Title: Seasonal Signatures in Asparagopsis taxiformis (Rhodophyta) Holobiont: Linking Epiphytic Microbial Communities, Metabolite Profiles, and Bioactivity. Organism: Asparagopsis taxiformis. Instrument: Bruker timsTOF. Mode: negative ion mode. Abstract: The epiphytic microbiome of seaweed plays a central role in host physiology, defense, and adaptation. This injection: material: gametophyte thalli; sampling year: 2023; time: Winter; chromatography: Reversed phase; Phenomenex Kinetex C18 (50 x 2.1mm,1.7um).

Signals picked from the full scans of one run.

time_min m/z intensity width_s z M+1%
6.63 297.1538 1.1e4 21 1 18
6.66 445.1877 3.1e4 7 1 27
6.66 405.1498 2.3e4 7 1 24
6.66 265.1089 1.3e4 8 1 17
6.66 771.3398 1.2e4 7 1 45
6.66 367.2165 9.8e3 9 1 21
6.66 145.0509 6.5e3 8 - -
6.66 385.1663 5.7e3 10 - -
6.66 425.1586 4.7e3 5 - -
6.66 115.0403 3.6e3 7 - -
6.66 212.0756 3.1e3 9 - -
6.68 265.1486 5.0e4 7 1 14
6.68 342.1946 1.1e4 7 - -
6.68 334.2067 3.9e3 5 - -
6.72 337.2064 3.3e4 5 1 15
6.72 601.2702 1.3e4 8 1 37
6.75 553.2706 2.7e4 7 1 29
6.75 291.2007 1.0e4 11 1 22
6.75 263.1336 8.3e3 8 2 41
6.75 575.2527 5.9e3 7 - -
6.75 597.2343 4.0e3 6 - -
6.77 529.2586 1.0e5 7 1 27
6.77 551.2407 1.3e4 7 1 29
6.77 295.2289 4.9e3 8 - -
6.77 679.1864 4.7e3 7 - -
6.80 269.1336 5.3e4 7 2 26
6.80 573.2225 8.4e3 7 - -
6.80 561.2550 7.7e3 7 - -
6.80 267.1979 6.4e3 7 - -
6.80 539.2730 6.1e3 7 - -
6.80 595.2045 3.6e3 7 - -
6.80 267.0262 3.0e3 6 - -
6.82 269.2131 8.6e3 8 - -
6.82 408.2223 5.2e3 6 - -
6.84 594.9660 5.1e3 6 - -
6.84 360.2226 5.0e3 6 - -
6.86 325.1853 3.1e4 11 1 22
6.86 276.1414 4.4e3 10 2 41
6.89 270.1413 9.8e4 9 2 30
6.89 311.1695 4.0e4 10 1 19
6.89 563.2707 1.7e4 9 1 28
6.89 541.2884 1.3e4 7 1 33
6.89 271.1411 1.1e4 7 2 31
6.89 603.2638 5.7e3 6 1 33
6.89 669.2347 3.7e3 9 - -
6.91 247.1709 1.8e4 8 - -
6.91 413.1963 3.2e3 6 - -
6.94 351.2220 7.6e4 8 1 20
6.94 309.1748 1.6e4 7 - -
6.94 373.2036 4.6e3 6 - -
6.94 293.2129 4.2e3 12 - -
6.94 432.2258 3.4e3 6 - -
6.99 297.2445 2.3e4 7 1 23
6.99 319.2284 6.3e3 11 - -
6.99 305.2163 5.2e3 11 - -
6.99 283.1491 3.1e3 9 - -
7.01 392.2485 6.0e3 6 - -
7.01 531.2740 4.9e3 8 - -
7.04 337.9840 6.3e3 6 - -
7.04 705.2133 6.1e3 12 1 31
7.04 503.2406 4.7e3 8 - -
7.06 555.2858 7.3e5 6 1 27
7.06 277.1492 2.5e5 6 2 32
7.06 577.2681 4.8e4 9 1 30
7.06 481.2584 4.4e4 8 1 26
7.06 199.1707 3.6e4 6 1 11
7.06 278.1488 2.9e4 6 2 28
7.06 599.2497 2.3e4 9 1 28
7.06 639.2421 1.1e4 12 1 34
7.06 637.2888 6.8e3 9 1 32
7.06 659.2707 4.4e3 12 1 40
7.06 655.2150 3.1e3 8 - -
7.09 353.2010 9.4e3 6 - -
7.12 287.2235 1.4e4 49 1 20
7.14 325.1850 4.0e4 10 1 20
7.16 284.1568 1.2e5 7 2 29
7.16 483.2732 5.6e4 7 1 26
7.16 285.1565 1.5e4 7 2 28
7.16 591.3014 1.5e4 8 1 32
7.16 569.3194 1.4e4 8 1 29
7.16 362.2376 9.6e3 7 - -
7.16 505.2554 8.3e3 6 - -
7.16 631.2938 5.5e3 7 - -
7.16 418.2636 5.4e3 6 - -
7.16 397.2272 5.1e3 6 - -
7.16 527.2371 4.6e3 6 - -
7.19 293.1792 2.2e4 7 1 14
7.19 581.3007 5.8e3 7 - -
7.21 421.2269 5.6e4 7 1 20
7.21 531.3178 3.4e3 5 - -
7.23 365.2370 3.9e3 7 - -
7.27 509.2893 2.8e4 7 1 25
7.27 459.2758 9.3e3 7 1 32
7.27 531.2714 5.4e3 7 - -
7.29 249.1866 1.3e4 7 - -
7.31 334.8970 8.1e3 51 - -
7.31 294.9045 7.9e3 58 - -
7.31 295.2286 6.2e3 12 - -
7.31 388.2532 5.5e3 5 - -
7.31 435.2759 3.9e3 7 - -
7.33 188.9397 2.0e4 68 - -
7.35 206.9504 7.4e3 62 - -
7.35 369.2657 4.5e3 4 - -
7.35 299.2597 3.8e3 8 - -
7.38 339.2007 2.8e4 10 1 23
7.40 291.1647 4.7e3 7 - -
7.44 225.1866 6.0e3 6 - -
7.46 228.9324 1.1e4 62 - -
7.46 653.3021 5.7e3 5 1 42
7.47 337.2063 9.1e3 6 - -
7.49 313.2389 3.3e3 18 - -
7.51 653.3767 2.8e4 6 1 30
7.51 713.3979 1.5e4 6 1 45
7.51 675.3583 9.3e3 7 1 38
7.51 485.2914 8.2e3 6 1 36
7.51 697.3406 4.4e3 7 - -
7.53 213.1864 7.6e3 7 - -
7.55 583.3170 1.2e4 6 - -
7.55 461.2914 6.3e3 7 - -
7.57 437.2915 4.7e3 6 - -
7.59 719.3689 1.1e4 7 1 45
7.59 243.1971 3.6e3 51 - -
7.61 381.2325 5.6e3 6 - -
7.63 473.2831 1.2e4 6 1 32
7.65 275.2025 1.4e4 6 1 22
7.67 297.2443 9.9e3 10 1 24
7.68 425.2589 3.5e3 4 - -
7.68 487.3069 3.0e3 5 - -
7.72 251.2022 4.4e4 6 1 16
7.72 321.2115 6.7e3 6 - -
7.76 623.4170 3.1e3 4 - -
7.78 299.2025 1.3e4 5 1 25
7.83 299.2597 3.0e3 5 - -
7.88 233.1552 4.7e3 6 - -
7.90 239.2023 1.0e4 6 1 15
7.90 394.3334 3.3e3 5 - -
7.93 887.4840 5.5e3 10 1 47
7.93 327.2915 4.0e3 5 - -
7.98 255.2336 4.1e4 9 1 19
8.00 301.2181 3.6e5 5 1 21
8.00 323.2000 7.1e3 5 - -
8.02 227.2022 4.8e5 6 1 15
8.06 253.2180 2.1e4 6 1 19
8.10 277.2180 2.5e4 9 1 20
8.12 491.3235 1.2e4 7 1 27
8.12 871.4892 9.2e3 7 1 57
8.12 551.3451 8.6e3 6 1 33
8.17 327.2912 3.6e3 5 - -
8.19 433.3001 1.6e4 5 1 25
8.19 883.5579 4.1e3 49 - -
8.21 666.0612 6.5e3 5 1 48
8.27 327.2338 3.1e3 5 - -
8.29 253.2179 3.5e5 10 1 17
8.29 205.1601 1.8e5 7 1 15
8.29 429.2480 3.7e3 66 - -
8.33 439.3226 3.3e3 5 - -
8.45 281.2490 1.1e4 17 1 23
8.45 325.2157 3.1e3 5 - -
8.46 303.2337 2.0e5 6 1 21
8.48 463.2894 6.3e3 6 - -
8.51 241.2177 1.5e5 7 1 17
8.51 477.3049 2.0e4 7 1 36
8.53 639.3797 3.7e3 7 - -
8.55 353.3066 1.9e4 6 1 32
8.57 279.2335 2.8e5 6 1 19
8.57 665.3949 7.5e3 6 1 35
8.61 773.5217 3.4e3 29 1 47
8.65 833.5428 7.2e3 28 1 52
8.67 329.2492 1.2e4 6 1 25
8.67 306.1999 1.0e4 33 - -
8.67 484.3063 8.7e3 6 - -
8.69 477.3049 3.9e4 6 1 31
8.71 465.3049 2.9e4 6 1 34
8.71 855.4939 1.3e4 12 1 52
8.71 271.2285 7.4e3 64 - -
8.73 669.4744 7.3e3 20 1 47
8.73 783.5272 6.4e3 20 1 52
8.75 305.1980 4.4e4 31 - -
8.75 723.5050 3.1e3 22 1 48
8.78 352.3228 2.0e4 5 1 25
8.78 412.3435 1.2e4 5 - -
8.78 334.3120 5.3e3 5 - -
8.78 307.1960 4.1e3 30 - -
8.78 467.2323 3.7e3 59 - -
8.80 267.2335 3.2e4 11 1 19
8.80 351.2911 9.2e3 8 1 28
8.80 534.3030 6.2e3 5 - -
8.80 759.4371 3.3e3 5 - -
8.82 341.2703 3.5e3 5 - -
8.85 479.3204 4.5e4 5 1 32
8.85 350.3069 7.8e3 8 1 26
8.85 428.3389 5.3e3 10 - -
8.87 305.2493 3.8e4 7 1 23
8.91 491.3205 4.1e4 6 1 28
8.94 785.4519 1.0e5 6 1 47
8.94 686.5042 3.7e3 10 1 47
8.96 590.4465 2.1e4 6 1 36
8.96 549.3843 1.0e4 6 - -
8.99 255.2334 3.8e6 7 1 17
8.99 667.4107 4.0e4 7 1 32
